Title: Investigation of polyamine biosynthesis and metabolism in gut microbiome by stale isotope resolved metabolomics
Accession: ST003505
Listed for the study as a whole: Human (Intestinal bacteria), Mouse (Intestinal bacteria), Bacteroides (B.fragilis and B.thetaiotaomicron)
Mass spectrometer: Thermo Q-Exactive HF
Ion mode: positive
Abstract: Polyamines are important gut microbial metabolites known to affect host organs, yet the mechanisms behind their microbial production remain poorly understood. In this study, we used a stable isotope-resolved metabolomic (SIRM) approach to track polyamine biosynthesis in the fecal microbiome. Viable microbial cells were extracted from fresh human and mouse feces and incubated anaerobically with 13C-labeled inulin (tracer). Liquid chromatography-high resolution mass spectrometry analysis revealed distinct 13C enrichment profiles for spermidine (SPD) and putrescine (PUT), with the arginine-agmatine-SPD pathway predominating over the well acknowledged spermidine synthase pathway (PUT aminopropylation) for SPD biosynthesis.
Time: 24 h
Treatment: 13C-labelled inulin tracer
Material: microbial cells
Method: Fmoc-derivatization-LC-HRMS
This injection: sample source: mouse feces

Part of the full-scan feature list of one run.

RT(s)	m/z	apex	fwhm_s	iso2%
34	117.9594	4.9e6	1	-
34	140.9509	3.3e6	2	-
34	143.9586	3.0e6	1	-
34	112.9668	2.9e6	1	-
34	140.9613	2.5e6	1	-
34	116.9718	2.5e6	1	-
34	281.0505	2.4e6	7	-
34	98.9615	2.1e6	1	-
34	114.9562	1.6e6	1	38
34	138.9796	1.3e6	1	-
34	154.9665	1.1e6	1	-
34	118.9672	1.1e6	1	-
34	139.9874	1.0e6	1	-
34	182.9614	9.7e5	1	-
34	111.9685	9.0e5	4	-
34	161.9692	7.7e5	1	-
34	140.9953	7.7e5	1	-
34	133.9743	6.7e5	1	-
34	139.9629	6.4e5	2	-
34	128.9508	5.1e6	7	-
34	158.9611	4.9e6	7	-
34	135.1166	2.0e6	8	-
34	159.9688	1.9e6	3	-
34	108.5176	1.5e6	1	-
34	121.1012	1.3e6	8	-
34	88.1125	1.3e6	2	-
34	131.9739	1.2e6	5	-
34	83.0860	8.8e5	8	-
34	120.0236	8.3e5	1	-
34	125.9642	7.0e5	2	-
34	172.9768	6.9e5	5	-
34	109.5154	6.5e5	1	-
34	123.0441	6.1e5	9	-
35	297.0819	4.6e6	9	-
35	101.0963	1.8e6	1	-
35	139.1114	1.1e6	2	-
35	148.9767	9.3e5	2	-
35	298.0810	8.5e5	9	-
35	299.0784	6.8e5	9	-
35	130.1535	6.3e5	2	-
35	130.9662	2.2e6	4	-
35	130.1226	8.7e5	1	-
35	214.0892	1.1e6	9	-
35	176.9716	6.2e5	7	-
36	224.0623	1.1e6	9	-
36	97.1015	7.8e5	9	-
36	150.0265	7.6e5	9	-
36	391.2834	6.8e5	9	-
36	111.1170	6.3e5	8	-
36	89.0601	4.9e6	6	-
36	130.0080	2.8e6	4	-
36	148.9768	8.7e5	2	-
36	300.0602	8.3e5	8	-
37	81.0704	2.2e6	5	-
37	101.0964	1.9e6	7	-
37	136.0213	1.5e6	4	-
37	115.1118	1.4e6	6	-
37	129.1274	9.7e5	9	-
37	127.1118	8.0e5	9	-
37	120.0236	2.3e6	5	-
37	143.0394	1.3e6	5	-
37	108.0527	1.2e6	8	-
37	102.0133	1.2e6	6	-
37	176.0132	1.1e6	6	-
37	279.1586	2.8e6	9	-
37	91.0394	2.1e6	7	-
37	130.1540	1.0e6	5	-
37	225.0600	7.6e5	9	-
38	130.0080	3.0e6	3	-
38	371.1005	2.5e6	9	-
38	79.0548	2.2e6	5	4
38	130.1227	1.4e6	3	-
38	148.0183	6.6e5	6	-
38	95.0859	6.1e5	9	-
38	171.1489	1.9e6	9	-
38	139.1115	1.3e6	4	-
38	137.1322	1.1e6	9	-
39	130.1547	9.9e5	2	-
39	136.0213	1.8e6	5	-
39	125.9862	8.6e5	1	-
39	87.0445	6.6e5	9	-
39	159.0649	6.3e5	9	-
39	299.0612	4.0e6	9	-
39	98.5123	3.2e6	3	-
39	153.1271	3.1e6	9	-
39	114.0914	2.0e6	9	-
39	130.1640	1.2e6	11	-
39	143.1428	9.4e5	9	-
39	88.0761	7.4e5	9	-
39	149.9773	6.2e5	9	-
40	81.0704	2.4e6	3	-
40	85.0653	1.2e6	9	-
40	205.0856	1.2e6	9	-
40	102.0916	8.6e5	8	-
40	121.0648	7.3e5	7	-
40	97.0651	6.3e5	9	-
41	102.1280	2.7e6	8	-
41	80.0500	1.3e6	9	-
41	211.9838	1.2e6	3	-
41	100.0114	9.0e5	4	-
41	373.3029	7.8e5	6	-
41	116.1071	6.2e5	7	-
41	234.9998	6.2e5	3	-
41	90.9770	3.6e6	1	-
41	115.1118	1.3e6	3	-
41	143.9965	8.5e5	4	-
42	125.9862	3.3e6	3	-
42	84.9602	2.8e6	4	-
42	131.1560	6.2e5	12	-
42	152.9469	8.9e5	4	-
42	356.9086	2.9e6	4	-
43	220.9341	3.5e6	3	-
43	424.8959	2.5e6	4	3
43	492.8835	1.9e6	4	-
43	560.8706	1.5e6	4	-
43	628.8578	1.4e6	4	-
43	764.8320	1.1e6	4	-
43	540.8885	9.0e5	12	-
43	900.8066	7.2e5	5	-
44	832.8191	8.9e5	3	-
44	968.7935	6.1e5	3	-
44	696.8449	1.1e6	4	-
44	283.2238	1.3e6	12	-
44	608.8756	1.1e6	11	-
45	141.0883	1.6e6	12	-
45	226.9614	1.3e6	7	-
45	185.1145	1.1e6	16	-
45	241.0677	1.6e6	12	-
46	113.0574	1.2e6	12	-
46	873.8326	1.0e6	8	-
46	297.2394	1.5e6	13	-
46	744.8479	8.1e5	11	-
47	393.0822	3.9e6	12	-
47	907.8267	2.7e6	8	-
47	321.0430	1.5e6	11	-
47	737.8577	9.7e5	7	-
47	167.1039	8.8e5	12	-
47	704.8661	1.7e6	8	-
47	240.9663	9.5e5	8	-
47	395.0789	7.2e5	11	-
47	952.1482	6.2e5	5	-
47	175.1090	6.1e5	7	-
47	363.9289	4.2e6	8	-
47	500.9047	1.7e6	8	-
47	636.8792	1.4e6	8	-
47	840.8410	1.3e6	7	-
47	772.8539	1.3e6	7	-
47	941.8195	8.2e5	7	-
47	91.9869	7.7e5	1	-
47	976.8150	6.2e5	7	-
48	907.3253	1.8e6	7	-
49	737.3574	1.9e6	7	-
49	873.3312	1.8e6	8	-
49	78.0952	1.7e6	5	-
49	93.2033	1.1e6	7	-
49	236.0709	9.8e5	12	-
49	940.8173	5.0e6	7	-
49	242.9249	3.4e6	7	-
49	941.3184	2.0e6	6	-
49	805.3444	1.8e6	7	-
49	669.3703	1.7e6	7	-
49	600.8810	1.5e6	8	-
49	85.6493	1.3e6	7	-
49	446.8870	1.1e6	7	-
49	100.7574	7.8e5	6	-
49	771.3507	2.4e6	7	-
49	839.3383	2.3e6	7	-
49	703.3635	1.7e6	7	-
49	975.3126	1.3e6	7	-
49	378.8993	9.4e5	7	-
50	104.1072	2.0e6	6	-
50	128.0681	1.3e6	8	-
50	106.0864	1.2e6	8	-
50	136.0731	9.2e5	12	-
50	997.4737	9.0e5	2	-
50	635.3768	8.3e5	7	-
50	514.8738	6.1e5	4	-
50	104.0708	5.2e6	2	-
50	413.2655	9.1e5	12	-
50	144.0629	8.2e5	10	-
50	880.8211	6.5e5	3	-
50	805.8452	1.1e6	8	-
50	472.9011	9.3e5	11	-
50	676.8622	7.7e5	12	-
50	226.8608	6.0e5	5	-
51	193.1308	1.8e6	12	-
51	140.0679	3.6e6	7	-
52	172.0941	3.5e6	5	-
52	118.0863	3.1e6	3	-
52	216.1203	1.9e6	4	-
52	150.1123	1.7e6	5	-
52	302.1438	1.6e6	13	-
52	152.1044	1.0e6	13	-
52	131.1560	7.8e5	5	-
52	130.1538	1.2e6	5	-
52	394.0824	1.2e6	12	-
53	194.1384	1.4e6	4	-
53	214.1045	1.0e6	4	-
53	216.9222	8.6e5	9	-
53	192.1227	7.0e5	5	-
